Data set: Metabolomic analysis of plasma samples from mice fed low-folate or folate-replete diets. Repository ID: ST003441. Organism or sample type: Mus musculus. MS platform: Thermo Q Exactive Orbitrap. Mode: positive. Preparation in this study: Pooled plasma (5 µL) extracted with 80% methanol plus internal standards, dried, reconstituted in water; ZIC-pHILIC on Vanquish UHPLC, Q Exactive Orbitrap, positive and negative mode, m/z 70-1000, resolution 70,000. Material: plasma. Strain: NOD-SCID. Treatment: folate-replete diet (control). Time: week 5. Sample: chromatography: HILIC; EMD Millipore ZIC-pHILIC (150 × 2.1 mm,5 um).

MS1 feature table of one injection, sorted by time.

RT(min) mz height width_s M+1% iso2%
1.29 300.928 6.5e4 11 - -
1.31 188.129 6.0e4 7 - -
1.33 135.096 1.7e5 18 - -
1.33 879.739 6.9e4 80 - -
1.35 137.108 6.6e4 10 - -
1.39 103.087 4.3e5 4 - -
1.39 151.097 2.6e5 5 - -
1.39 176.093 6.8e4 27 - -
1.39 246.134 6.4e4 44 - -
1.39 82.065 6.2e4 17 - -
1.43 212.110 1.0e5 11 - -
1.47 145.986 1.6e5 76 - -
1.51 603.535 6.2e5 8 48 -
1.51 625.518 4.8e5 7 - -
1.51 601.519 4.4e5 12 - -
1.51 211.181 1.2e5 30 - -
1.53 878.569 5.6e5 9 - -
1.53 859.530 5.3e5 6 - -
1.53 337.273 3.7e5 6 - -
1.53 880.585 3.4e5 12 - -
1.53 767.540 2.9e5 12 - -
1.53 339.289 2.1e5 5 - -
1.53 100.509 1.8e5 5 - -
1.55 665.499 7.3e5 9 68 -
1.55 636.979 6.5e5 8 - -
1.55 742.537 6.0e5 16 46 -
1.55 828.551 5.7e5 21 - -
1.55 716.521 4.8e5 16 - -
1.55 90.289 4.2e5 8 - -
1.55 658.291 3.7e5 10 - -
1.55 632.524 3.3e5 7 - -
1.55 429.372 3.0e5 10 - -
1.55 781.590 2.7e5 9 - -
1.55 90.401 2.0e5 7 - -
1.56 793.591 6.9e5 22 - -
1.56 578.437 5.5e5 13 115 -
1.56 92.508 5.5e5 8 - -
1.56 549.417 4.2e5 9 74 -
1.56 790.537 3.7e5 12 - -
1.58 792.551 6.5e5 24 - -
1.58 634.540 6.0e5 23 66 -
1.58 694.519 5.9e5 9 95 -
1.58 84.060 4.9e5 8 - -
1.58 87.622 4.5e5 9 - -
1.58 748.525 4.4e5 17 61 -
1.58 297.082 3.6e5 12 - -
1.58 750.540 3.4e5 13 - -
1.58 646.254 3.2e5 8 - -
1.58 195.641 3.0e5 13 - -
1.58 92.620 2.9e5 14 - -
1.58 122.071 2.1e5 10 - -
1.60 752.559 6.7e5 15 37 -
1.60 771.571 6.4e5 13 - -
1.60 790.573 6.1e5 9 - -
1.60 759.628 6.1e5 17 - -
1.60 766.535 6.1e5 15 - -
1.60 89.953 5.8e5 10 - -
1.60 86.727 5.3e5 13 - -
1.60 84.731 5.0e5 13 - -
1.60 836.543 3.2e5 10 - -
1.60 778.536 2.8e5 8 - -
1.60 92.284 1.7e5 8 - -
1.62 742.574 6.8e5 18 37 -
1.62 189.641 6.1e5 17 - -
1.62 758.011 6.1e5 16 - -
1.62 226.180 6.0e5 12 - -
1.62 820.619 5.5e5 20 67 -
1.62 745.592 5.5e5 26 - -
1.62 87.173 4.9e5 16 - -
1.62 858.596 4.9e5 18 - -
1.62 371.101 4.5e5 12 - -
1.62 81.394 3.1e5 14 - -
1.62 452.395 2.7e5 9 - -
1.62 81.618 2.0e5 14 - -
1.64 769.556 6.3e5 18 - -
1.64 741.525 5.4e5 16 - -
1.64 520.395 4.5e5 13 - -
1.64 759.109 4.3e5 17 - -
1.64 87.622 4.3e5 20 - -
1.64 90.401 3.8e5 10 - -
1.64 829.554 3.6e5 14 - -
1.64 822.596 3.5e5 14 - -
1.64 793.557 3.3e5 15 - -
1.64 201.641 2.4e5 15 - -
1.66 90.064 6.1e5 16 - -
1.66 731.540 5.2e5 12 - -
1.66 85.842 2.6e5 6 - -
1.68 90.290 6.7e5 13 - -
1.68 378.265 4.7e5 14 - -
1.70 754.536 6.9e5 15 - -
1.70 796.618 6.3e5 25 - -
1.70 770.601 6.0e5 22 - -
1.70 759.513 5.3e5 12 - -
1.70 98.984 4.4e5 32 - -
1.70 223.064 4.2e5 14 - -
1.70 338.342 3.6e5 9 - -
1.72 689.557 6.8e5 22 - -
1.72 799.602 5.7e5 29 - -
1.72 563.551 5.1e5 9 - -
1.72 84.731 4.4e5 18 - -
